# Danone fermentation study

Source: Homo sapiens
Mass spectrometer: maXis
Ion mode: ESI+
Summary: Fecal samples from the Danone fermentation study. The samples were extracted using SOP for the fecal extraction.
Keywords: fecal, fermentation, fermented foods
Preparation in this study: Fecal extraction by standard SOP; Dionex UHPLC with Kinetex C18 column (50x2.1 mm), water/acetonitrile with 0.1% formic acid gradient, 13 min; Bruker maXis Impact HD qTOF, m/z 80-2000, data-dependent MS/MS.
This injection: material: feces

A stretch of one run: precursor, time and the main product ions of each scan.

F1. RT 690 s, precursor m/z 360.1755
105.0328		3
163.0753		100
164.0815		10
172.9540		4
196.9333		5
248.9014		5
249.9767		4
255.0083		5
262.8883		5
267.8813		7
274.8533		3
281.0496		4
285.8920		8
295.8785		5
296.8523		5
308.8561		4
311.8997		7
313.8904		5
314.8777		14
317.3841		4
323.0329		5
324.3790		4
329.8356		4
336.3349		3
337.8597		3
337.8978		6
347.3287		4
357.8173		5

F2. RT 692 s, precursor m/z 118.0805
74.9538		48
76.9341		100
107.0098		82

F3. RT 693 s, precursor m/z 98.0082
87.0040		100
95.0126		26
95.9886		50
96.0092		78

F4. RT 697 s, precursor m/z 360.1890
105.0331		17
118.9211		5
144.0100		3
149.0238		3
150.0653		5
163.0748		100
164.0774		11
164.9609		3
210.9038		3
216.8939		5
265.8700		4
267.8798		3
269.8921		4
285.8996		5
288.8793		5
296.8669		4
302.8373		7
305.9230		4
310.9209		3
314.3905		4
314.8747		13
319.8787		3
321.8213		6
327.3287		5
332.8726		3
344.8629		5
352.8940		4
356.8745		4

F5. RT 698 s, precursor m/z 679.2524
83.0192		8
98.9855		15
149.0540		7
201.7618		11
212.1020		9
309.8090		8
332.8884		11
337.1048		63
338.1050		14
365.1362		100
366.1392		26
397.0765		10
422.7331		8
467.0123		9
497.0635		8
497.9555		13
536.2490		8
547.6927		11
562.6255		9
589.3082		8
598.8953		9
617.9872		9
625.1896		12
634.7054		11
651.5891		11
652.6253		10
661.7723		8
676.9783		8

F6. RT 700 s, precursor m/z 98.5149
79.9845		5
87.0042		100
90.9472		7
95.0164		10
95.9842		4
96.0098		81

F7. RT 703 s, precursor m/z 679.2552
117.1341		9
127.0427		10
167.0671		8
243.0586		9
337.0556		9
337.1015		32
338.1081		14
339.1116		10
342.8559		8
365.1310		100
366.1419		23
381.7080		10
421.8563		5
459.0183		12
485.2448		9
562.7312		6
578.7037		6
589.8618		8
596.7111		8
614.7448		6
619.2651		7
620.9125		8
637.0820		7
639.6295		6
665.9910		9

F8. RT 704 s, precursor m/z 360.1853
85.0268		5
91.0532		5
100.0213		6
105.0348		26
163.0761		100
164.0704		10
169.9045		5
228.9800		5
242.8863		5
253.9122		7
262.8857		7
269.8297		6
272.8742		5
276.8938		4
287.9796		9
290.8370		12
298.9530		4
302.3637		6
308.7787		6
314.8790		10
328.8430		4
329.3771		8
331.1138		4
332.9095		8
333.3615		5
343.1574		4
347.8467		4
349.8936		4

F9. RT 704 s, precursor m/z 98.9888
81.0375		6
87.0045		29
90.9471		6
96.0115		25
96.9865		5
98.9851		100

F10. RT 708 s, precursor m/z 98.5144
84.0407		21
87.0030		100
88.0107		17
90.9472		11
96.0095		94
97.0073		17

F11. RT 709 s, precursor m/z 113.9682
90.9475		100
100.9431		6
108.0135		6
108.9569		15

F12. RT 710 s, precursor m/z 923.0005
175.9872		3
229.9284		4
236.9615		3
245.9343		3
247.9346		10
248.9207		3
250.9166		6
254.9715		3
319.9284		3
321.9313		7
339.9438		3
341.9339		3
431.9487		6
433.9468		9
451.9560		5
453.9476		10
454.9331		5
523.9651		5
543.9623		4
565.9656		11
657.9695		6
675.9830		3
677.9799		30
678.9835		7
789.9916		49
790.9979		9
808.0197		4
923.0125		100

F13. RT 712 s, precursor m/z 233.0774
105.0318		11
106.0366		5
169.0116		4
175.1240		6
185.9230		3
187.9252		4
197.0155		15
200.0179		7
201.9429		5
203.1771		3
209.0441		5
209.0650		14
209.9393		14
210.9249		11
211.9094		5
211.9410		4
216.2768		7
218.0701		5
219.9400		6
222.2679		5
223.0106		4
233.0799		100

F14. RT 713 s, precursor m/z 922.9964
175.9837		6
185.9485		7
212.9135		12
229.9211		9
245.9369		6
246.9225		8
247.9334		23
250.9140		17
319.9322		12
321.9282		35
339.9437		10
344.9363		7
433.9374		10
451.9529		12
453.9454		11
454.9346		10
523.9562		7
543.9607		9
565.9651		27
566.9678		8
657.9618		8
675.9810		10
677.9736		42
678.9902		15
769.9346		7
789.9913		100
790.9902		16
808.0089		10

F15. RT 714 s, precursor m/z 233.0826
105.0317		8
163.0311		7
164.9629		7
185.9723		5
188.9233		5
192.9229		4
198.9368		5
201.9263		7
209.0629		16
210.9347		4
211.9354		8
215.0197		8
230.9909		5
233.0793		100

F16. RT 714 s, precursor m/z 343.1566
105.0327		54
111.0828		4
149.0611		5
163.0761		100
164.0772		30
183.9231		4
211.8742		5
222.9091		4
226.8722		4
256.9856		8
257.8481		4
281.0239		3
282.9062		7
283.0068		3
283.0295		4
289.9479		6
294.8437		3
295.0259		3
300.0295		3
313.1279		3
318.3750		6
318.8967		3
322.3457		8
329.8331		5
341.2587		4

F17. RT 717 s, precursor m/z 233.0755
119.9494		5
153.9946		4
170.9183		4
182.9196		3
197.0138		5
201.9196		4
209.0627		6
210.9230		6
211.8929		3
211.9454		4
213.9290		5
229.9078		5
233.0786		100

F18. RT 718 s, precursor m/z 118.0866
116.9728		7
117.9595		25
117.9816		9
118.0854		100

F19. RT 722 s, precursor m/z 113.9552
90.9482		100
100.9431		27
108.9585		53

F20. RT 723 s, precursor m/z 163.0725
95.0476		12
105.0339		41
108.9531		10
153.9496		6
163.0748		100

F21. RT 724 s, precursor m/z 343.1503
100.9889		3
105.0341		30
127.1115		3
143.0087		2
149.0588		12
162.9991		3
163.0762		100
164.0735		4
172.9564		3
189.1573		3
240.8739		5
250.0188		3
256.9807		2
260.8940		3
269.9149		3
279.8826		4
283.0196		4
286.9109		3
300.8902		3
319.8498		2
323.0266		3
329.8527		2
330.8536		3
340.8799		4

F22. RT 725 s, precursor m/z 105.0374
77.0387		12
105.0343		100

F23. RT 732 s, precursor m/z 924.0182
247.9308		3
565.9611		3
677.9742		7
789.9897		10
922.0108		100

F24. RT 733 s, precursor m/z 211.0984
95.0503		5
105.0328		47
105.0682		4
144.0030		5
149.0614		100
150.0687		4
158.9670		5
161.9701		5
170.9135		7
174.9913		4
175.1177		6
176.9028		5
178.9982		5
179.9612		7
181.9243		5
181.9595		5
188.9217		9
195.1412		4
211.0995		7

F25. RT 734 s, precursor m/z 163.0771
105.0138		8
105.0338		52
115.9564		6
117.0541		5
117.9794		9
127.9749		3
131.9733		6
139.9816		8
149.0731		7
163.0746		100

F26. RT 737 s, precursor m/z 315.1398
105.0331		12
149.0221		2
149.0599		100
150.0646		12

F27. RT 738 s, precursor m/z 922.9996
175.9878		5
212.9149		6
227.9283		5
229.9182		9
247.9318		25
250.9143		12
259.9367		7
299.9293		8
319.9367		8
321.9308		11
339.9350		6
341.9364		15
431.9416		7
433.9380		7
451.9455		6
453.9507		21
543.9666		6
545.9622		8
563.9722		7
565.9623		28
655.9717		16
657.9768		13
677.9756		53
678.9689		10
789.9210		7
789.9909		100
790.9978		10
808.0111		7

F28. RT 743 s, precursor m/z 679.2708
105.0341		6
159.0351		5
220.9978		6
334.7567		4
337.1044		59
338.1078		10
365.1374		100
366.1398		28
406.9197		7
419.0786		4
448.7871		4
460.1400		4
477.7434		7
480.0752		5
497.0749		5
520.8240		4
526.0400		6
534.7154		4
534.7722		4
568.3348		5
588.7267		6
605.7075		5
630.9202		9
631.1880		5
642.8110		4
645.8087		4

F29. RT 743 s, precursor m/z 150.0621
105.0333		69
106.0393		6
122.0184		21
146.0310		7
150.0643		100

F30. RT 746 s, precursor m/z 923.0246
229.9199		7
245.9376		7
247.9336		17
248.9203		5
256.9648		8
319.9290		8
321.9270		20
339.9384		4
341.9352		4
342.9271		6
431.9473		5
433.9470		6
453.9514		9
454.9243		4
454.9494		4
462.0010		4
543.9631		8
545.9606		8
563.9805		5
565.8929		4
565.9673		12
657.9694		11
677.9755		36
678.9810		4
770.0068		4
789.9906		58
790.9872		5
923.0179		100

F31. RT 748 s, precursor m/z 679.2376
221.0305		5
291.9732		3
337.1065		41
338.0973		4
365.1354		100
366.1418		22
379.8165		3
384.8087		4
406.8479		3
428.9922		5
433.0432		3
492.9201		3
537.0602		6
543.7746		4
544.0698		3
551.5419		4
552.1517		5
603.8126		3
617.7372		3
628.7726		6
632.1268		3
640.8170		5
641.6456		4
671.3637		4
677.3306		4

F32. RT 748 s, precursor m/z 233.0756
105.0323		100
160.9925		18
163.0293		20
174.9598		32
175.0752		22
186.9046		27
188.9219		17
196.9676		39
208.9874		32
209.0306		16
209.0657		66
211.9484		65
213.9409		18
215.0253		73
218.0705		30
219.0662		36
225.0604		18
228.9077		22
229.9901		17

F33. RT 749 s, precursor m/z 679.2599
105.0330		16
149.0306		6
163.0749		5
191.1447		6
225.9905		6
239.1180		7
300.9830		4
330.7806		5
336.3120		6
337.0656		6
337.1068		76
338.1046		18
339.0994		5
355.1335		9
365.1377		100
366.1384		31
367.0857		4
425.9743		7
426.8743		6
434.0609		5
459.3756		5
473.7104		7
528.1971		6
548.4111		5
582.4441		6
612.1071		9
629.7949		6
675.9582		6

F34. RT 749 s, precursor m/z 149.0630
77.0390		1
97.0043		1
105.0331		15
106.0339		2
137.0433		1
149.0595		100

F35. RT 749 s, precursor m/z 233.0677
95.0478		55
105.0278		45
113.9616		26
136.9298		35
138.1289		35
176.1070		42
178.9141		28
194.9245		46
197.0148		49
207.0224		34
209.0318		69
209.0629		100
211.9438		60
215.0236		35
216.0623		42
230.8872		32

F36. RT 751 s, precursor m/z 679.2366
115.0398		6
141.0638		10
149.0653		8
160.9954		4
180.1006		7
244.8989		6
268.9631		5
286.9178		5
337.1049		50
365.0952		11
365.1365		100
366.1386		34
367.1478		6
384.8815		6
385.0157		6
409.8172		6
423.8088		8
447.8821		4
464.2975		5
484.6798		4
490.8800		7
508.7666		5
523.0281		7
531.0127		5
573.2499		5
629.0768		7
644.8151		6
663.1257		7

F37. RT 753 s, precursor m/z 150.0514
105.0355		100
106.9771		11
113.9646		11
122.0203		18
126.9702		12
127.0352		12
132.0001		7
139.9731		14

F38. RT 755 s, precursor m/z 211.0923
105.0354		60
106.0327		5
125.9939		11
148.8870		10
149.0604		100
149.0965		6
150.0582		9
168.0095		12
177.0522		12
188.9258		10
204.9413		7
204.9770		9

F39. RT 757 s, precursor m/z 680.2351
163.0717		8
247.1384		6
334.3803		8
337.1041		76
337.1568		8
338.1057		24
338.1567		11
339.1070		6
345.8278		16
355.1234		6
364.8813		8
365.1396		100
366.1410		28
404.7409		5
431.2173		11
444.2088		8
467.1229		6
513.0676		6
517.5645		8
540.7701		8
541.3923		8
546.5823		9
568.9921		7
595.9253		6
599.9977		9
610.3464		12
639.7596		11
641.0646		7

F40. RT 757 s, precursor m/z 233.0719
85.0989		36
105.0312		25
117.0033		25
136.9357		21
162.9628		25
163.9459		38
176.9317		21
177.0107		34
178.9727		26
180.0105		25
186.9424		31
200.0656		46
203.9888		30
209.0342		27
209.0676		71
211.9447		100
212.0712		43
215.0258		91
227.9592		23

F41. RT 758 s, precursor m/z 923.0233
212.9165		6
245.9396		4
246.9236		6
247.9334		9
248.9185		7
256.9659		4
263.9492		3
299.9295		5
319.9358		12
321.9306		10
433.9426		8
453.9494		7
454.9486		3
523.9504		5
543.9568		7
545.9523		4
563.9651		3
565.9603		12
566.9566		4
657.9698		7
675.9735		4
677.9749		36
678.9637		5
789.9910		52
790.9962		10
808.0035		4
923.0133		100

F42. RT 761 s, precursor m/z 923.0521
175.9876		6
228.9108		9
229.9242		6
245.9376		10
246.9232		7
247.9339		46
248.9149		12
250.9134		9
259.9316		10
265.9456		6
319.9381		8
320.9221		6
321.9298		19
341.9383		10
431.9500		7
433.9417		12
451.9610		8
453.9497		28
454.9308		7
545.9553		13
563.9623		13
565.9645		28
566.9568		7
655.9658		11
677.9752		70
678.9717		10
789.9932		100
790.9944		11

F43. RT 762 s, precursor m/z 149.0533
77.0399		5
95.0500		6
97.9908		6
104.9959		4
105.0335		100
132.0064		4

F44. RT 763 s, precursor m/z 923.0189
229.9186		5
236.9657		4
245.9321		4
247.9327		14
249.9265		4
250.9112		4
254.9699		5
256.9636		4
291.9440		3
319.9361		7
321.9315		9
342.9201		5
431.9476		4
433.9417		4
451.9409		3
453.9497		6
454.9339		3
543.9634		3
545.9594		4
563.9538		4
565.9604		14
657.9674		5
675.9598		3
677.9762		43
678.9745		7
789.9913		56
790.9944		8
923.0135		100

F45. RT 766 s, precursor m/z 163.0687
105.0336		100
114.9573		7
117.0687		13
136.9512		8
139.9825		12

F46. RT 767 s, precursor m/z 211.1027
89.0640		13
99.0448		5
105.0341		64
135.0862		7
149.0589		100
150.0641		13
167.0135		5
168.9683		9
170.9022		6
177.9220		7
187.9669		6
195.1186		6
199.0535		8
206.9393		5

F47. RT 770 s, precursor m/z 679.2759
105.0379		4
149.0485		4
163.0766		4
292.2043		4
335.2132		3
337.0598		5
337.1042		56
337.1684		4
338.1089		8
341.1897		4
355.3430		4
365.0067		6
365.0884		13
365.1359		100
366.1411		42
392.0919		4
405.7542		4
415.0513		5
417.7620		3
516.3067		5
517.9155		6
525.0990		4
549.5478		4
587.3804		3
596.3586		4
605.4319		4
612.4985		3
637.8198		3

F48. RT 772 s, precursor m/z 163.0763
105.0316		59
116.9649		4
139.0539		6
139.9808		5
163.0768		100

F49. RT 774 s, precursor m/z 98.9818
87.0059		56
96.0098		45
98.9847		100

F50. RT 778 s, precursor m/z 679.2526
105.0326		3
163.0735		4
173.0891		5
224.0296		5
228.9045		3
237.0842		5
270.9678		3
283.0656		4
337.0494		4
337.1035		65
338.1115		20
349.0699		3
365.1347		100
365.6686		4
366.1348		30
367.1436		4
398.8184		4
399.8288		4
428.3902		4
519.9199		5
521.3956		3
555.6772		3
557.0629		6
558.3687		4
592.6618		3
597.8776		4
637.5217		5
647.8453		4

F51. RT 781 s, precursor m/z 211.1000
87.0436		7
105.0326		50
143.9951		6
149.0599		100
150.0583		7
158.9753		12
172.9513		9
175.9270		8
181.9189		5
185.1338		9
187.1163		7
199.0428		6
202.8782		6
204.9762		7
207.0501		6
